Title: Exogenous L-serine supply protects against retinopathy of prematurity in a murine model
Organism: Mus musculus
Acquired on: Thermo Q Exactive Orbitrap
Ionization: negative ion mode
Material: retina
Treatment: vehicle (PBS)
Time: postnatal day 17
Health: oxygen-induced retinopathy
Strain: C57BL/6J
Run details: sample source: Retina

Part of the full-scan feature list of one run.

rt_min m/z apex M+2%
3.45 125.8975 4.4e4 -
3.45 78.9577 3.7e4 -
3.45 196.8653 3.7e4 -
3.45 134.8632 3.6e4 -
3.45 194.8672 3.6e4 -
3.45 223.7969 3.4e4 -
3.45 197.9656 2.5e4 -
3.45 214.8315 2.1e4 -
3.45 212.8334 2.1e4 -
3.48 127.8958 2.9e4 -
3.48 107.9327 2.4e4 -
3.50 188.9848 2.4e4 -
3.53 236.0916 3.2e4 -
3.53 191.0753 1.7e4 -
3.53 123.0378 1.5e4 -
3.55 134.8647 3.9e4 -
3.55 723.5150 2.9e4 -
3.55 796.5596 2.5e4 -
3.55 136.8616 2.1e4 -
3.55 738.5064 1.7e4 -
3.55 228.0989 1.3e4 -
3.57 208.0093 8.0e4 -
3.57 134.0582 7.9e4 -
3.57 254.9105 4.1e4 -
3.57 288.0371 4.0e4 -
3.57 204.9989 3.9e4 -
3.57 78.3702 2.8e4 -
3.57 88.4730 2.6e4 -
3.57 121.0278 2.6e4 -
3.57 222.0154 1.8e4 -
3.57 205.9837 1.6e4 -
3.57 221.1030 1.6e4 -
3.57 163.0691 1.6e4 -
3.57 294.1097 1.6e4 -
3.57 185.0566 1.4e4 -
3.57 157.0587 1.3e4 -
3.59 132.8663 9.8e4 -
3.59 166.9750 6.0e4 -
3.59 169.9691 4.6e4 -
3.59 251.1038 4.2e4 -
